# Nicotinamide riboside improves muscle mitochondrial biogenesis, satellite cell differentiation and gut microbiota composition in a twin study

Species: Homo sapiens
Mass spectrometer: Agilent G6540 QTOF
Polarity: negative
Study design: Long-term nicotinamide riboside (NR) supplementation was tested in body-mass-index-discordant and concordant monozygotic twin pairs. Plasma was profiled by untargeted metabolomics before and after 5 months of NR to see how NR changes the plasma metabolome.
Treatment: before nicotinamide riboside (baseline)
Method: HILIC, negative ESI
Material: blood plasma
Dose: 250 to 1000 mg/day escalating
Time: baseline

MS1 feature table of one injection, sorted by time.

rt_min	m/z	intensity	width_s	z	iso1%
11.05	793.007	1.1e3	14	-	-
11.05	380.999	1.1e3	9	-	-
11.05	768.999	9.8e2	19	-	-
11.06	516.995	1.1e3	25	-	-
11.06	624.998	1.1e3	9	-	-
11.06	420.993	1.1e3	7	-	-
11.06	771.004	1.1e3	83	-	-
11.06	727.008	1.0e3	9	-	-
11.06	661.005	1.0e3	10	-	-
11.06	704.994	1.0e3	8	-	-
11.06	639.001	1.0e3	20	-	-
11.06	373.002	9.8e2	6	-	-
11.06	945.011	8.7e2	4	-	-
11.06	113.989	8.7e2	14	-	-
11.06	881.009	8.1e2	10	-	-
11.07	556.995	1.1e3	12	-	-
11.07	434.999	1.1e3	7	-	-
11.07	410.997	1.1e3	10	-	-
11.07	494.987	9.6e2	7	-	-
11.08	320.998	1.2e3	14	-	-
11.08	332.999	1.2e3	2	-	-
11.08	468.999	1.2e3	6	-	-
11.08	783.006	1.1e3	21	-	-
11.08	735.008	1.1e3	17	-	-
11.08	833.009	8.7e2	20	-	-
11.08	791.013	8.3e2	12	-	-
11.08	917.013	8.3e2	4	-	-
11.08	252.975	8.1e2	4	-	-
11.09	424.996	1.3e3	15	-	-
11.09	478.997	1.2e3	10	-	-
11.09	262.994	1.2e3	21	-	-
11.09	529.000	1.1e3	28	-	-
11.09	230.989	1.1e3	18	-	-
11.09	648.996	1.0e3	10	-	-
11.09	254.988	9.7e2	4	-	-
11.09	779.001	9.6e2	28	-	-
11.09	310.996	9.6e2	28	-	-
11.09	283.003	8.9e2	4	-	-
11.09	190.994	8.5e2	6	-	-
11.10	354.991	1.2e3	9	-	-
11.10	642.999	1.2e3	21	-	-
11.10	615.003	1.2e3	11	-	-
11.10	603.002	1.1e3	13	-	-
11.10	476.992	1.0e3	12	-	-
11.10	705.003	9.7e2	4	-	-
11.10	837.002	9.4e2	35	-	-
11.10	302.991	8.9e2	5	-	-
11.10	834.998	8.3e2	12	-	-
11.11	438.995	1.3e3	16	-	-
11.11	384.992	1.3e3	4	-	-
11.11	382.997	1.3e3	26	-	-
11.11	292.988	1.3e3	24	-	-
11.11	492.996	1.1e3	19	-	-
11.11	669.000	1.1e3	28	-	-
11.11	388.996	1.0e3	4	-	-
11.11	784.995	9.0e2	18	-	-
11.11	907.009	8.4e2	39	-	-
11.11	222.999	8.3e2	13	-	-
11.12	719.004	1.1e3	34	-	-
11.12	413.002	1.1e3	10	-	-
11.12	657.001	1.1e3	18	-	-
11.12	628.996	1.0e3	10	-	-
11.12	362.999	1.0e3	7	-	-
11.12	903.004	9.8e2	28	-	-
11.12	352.989	9.8e2	4	-	-
11.12	901.002	9.2e2	28	-	-
11.13	531.000	1.3e3	14	-	-
11.13	366.994	1.3e3	26	-	-
11.13	338.998	1.3e3	26	-	-
11.13	827.001	1.1e3	4	-	-
11.13	558.991	1.1e3	7	-	-
11.13	667.003	1.0e3	17	-	-
11.13	364.991	1.0e3	5	-	-
11.14	332.996	1.3e3	8	-	-
11.14	594.994	1.3e3	21	-	-
11.14	518.997	1.2e3	27	-	-
11.14	749.003	1.0e3	30	-	-
11.14	660.999	9.4e2	8	-	-
11.14	520.996	9.0e2	20	-	-
11.14	817.006	8.5e2	29	-	-
11.14	690.998	8.1e2	21	-	-
11.15	346.995	1.3e3	40	-	-
11.15	785.005	1.2e3	20	-	-
11.15	672.997	1.1e3	28	-	-
11.15	506.992	1.0e3	4	-	-
11.15	246.983	9.8e2	9	-	-
11.15	723.005	9.8e2	14	-	-
11.15	843.000	8.9e2	6	-	-
11.15	729.009	8.8e2	9	-	-
11.15	1021.007	8.4e2	22	-	-
11.15	652.993	8.2e2	7	-	-
11.16	561.000	1.2e3	21	-	-
11.16	658.998	1.1e3	12	-	-
11.16	737.001	1.1e3	54	-	-
11.16	447.001	1.1e3	7	-	-
11.16	716.998	1.0e3	37	-	-
11.16	791.004	1.0e3	34	-	-
11.16	272.995	9.0e2	13	-	-
11.17	288.996	1.2e3	9	-	-
11.17	330.994	1.0e3	6	-	-
11.17	777.005	9.8e2	42	-	-
11.17	747.003	9.5e2	17	-	-
11.17	711.009	9.0e2	11	-	-
11.17	577.003	8.3e2	2	-	-
11.18	581.001	1.2e3	23	-	-
11.18	909.005	8.1e2	28	-	-
11.18	919.010	8.1e2	28	-	-
11.19	302.990	1.2e3	19	-	-
11.19	629.003	1.2e3	11	-	-
11.19	402.996	1.2e3	20	-	-
11.19	625.000	1.2e3	20	-	-
11.19	592.999	1.1e3	22	-	-
11.19	845.003	1.0e3	15	-	-
11.19	913.007	1.0e3	34	-	-
11.19	638.992	1.0e3	6	-	-
11.19	733.004	9.6e2	28	-	-
11.19	330.983	8.6e2	7	-	-
11.20	468.993	1.2e3	5	-	-
11.20	478.989	1.1e3	3	-	-
11.20	827.012	1.1e3	26	-	-
11.20	726.999	1.1e3	20	-	-
11.20	496.996	1.0e3	13	-	-
11.20	691.005	1.0e3	12	-	-
11.20	756.998	9.6e2	13	-	-
11.20	236.981	9.1e2	9	-	-
11.20	849.006	8.2e2	25	-	-
11.20	242.989	8.2e2	17	-	-
11.20	260.994	8.2e2	19	-	-
11.21	404.995	1.2e3	10	-	-
11.21	807.003	1.2e3	38	-	-
11.21	647.004	1.2e3	17	-	-
11.21	705.001	1.1e3	24	-	-
11.21	797.008	9.5e2	10	-	-
11.21	286.988	8.9e2	6	-	-
11.21	865.003	8.6e2	21	-	-
11.21	971.009	8.2e2	5	-	-
11.22	572.997	1.2e3	29	-	-
11.22	654.997	1.2e3	32	-	-
11.22	773.004	1.1e3	40	-	-
11.22	247.000	1.1e3	12	-	-
11.22	869.007	1.1e3	10	-	-
11.22	641.005	1.0e3	4	-	-
11.22	809.004	1.0e3	23	-	-
11.23	492.996	1.3e3	53	-	-
11.23	701.003	1.2e3	89	-	-
11.23	378.993	1.1e3	6	-	-
11.23	649.000	1.1e3	31	-	-
11.23	463.002	1.1e3	4	-	-
11.23	248.998	9.1e2	22	-	-
11.23	746.996	8.5e2	4	-	-
11.23	911.000	8.2e2	23	-	-
11.23	1022.996	8.1e2	11	-	-
11.24	250.994	1.3e3	24	-	-
11.24	398.996	1.2e3	10	-	-
11.24	469.000	1.2e3	4	-	-
11.24	707.000	1.2e3	23	-	-
11.24	612.998	1.1e3	31	-	-
11.24	715.003	1.0e3	21	-	-
11.24	751.008	1.0e3	28	-	-
11.24	709.003	9.8e2	24	1	59
11.24	306.994	9.5e2	4	-	-
11.24	721.008	9.4e2	9	-	-
11.24	823.009	8.9e2	12	-	-
11.24	861.000	8.6e2	5	-	-
11.24	1001.007	8.2e2	21	-	-
11.25	738.998	1.1e3	27	-	-
11.25	741.000	1.1e3	20	-	-
11.25	252.988	9.9e2	7	-	-
11.25	238.996	9.3e2	9	-	-
11.25	208.984	8.8e2	9	-	-
11.26	745.001	1.2e3	40	-	-
11.26	364.990	1.2e3	9	-	-
11.26	651.002	1.2e3	37	-	-
11.26	835.008	1.2e3	33	-	-
11.26	360.994	1.2e3	34	-	-
11.26	506.999	1.2e3	7	-	-
11.26	878.998	9.9e2	5	-	-
11.26	781.004	9.0e2	32	-	-
11.26	1027.006	8.3e2	12	-	-
11.27	793.004	9.9e2	9	-	-
11.27	889.004	8.7e2	35	-	-
11.28	583.000	1.3e3	25	-	-
11.28	569.001	1.2e3	36	-	-
11.28	653.002	1.2e3	14	-	-
11.28	418.997	1.2e3	6	-	-
11.28	577.003	1.1e3	10	-	-
11.28	398.998	1.1e3	16	-	-
11.28	625.006	9.8e2	5	-	-
11.28	304.994	9.5e2	25	-	-
11.28	321.001	8.9e2	7	-	-
11.28	733.007	8.7e2	6	-	-
11.28	1051.008	8.3e2	24	-	-
11.29	815.001	1.3e3	35	-	-
11.29	615.001	1.3e3	12	-	-
11.29	763.005	1.1e3	34	-	-
11.29	821.008	1.0e3	21	-	-
11.29	973.002	8.4e2	7	-	-
11.29	985.011	8.3e2	76	-	-
11.30	552.997	1.3e3	32	-	-
11.30	805.008	9.8e2	11	-	-
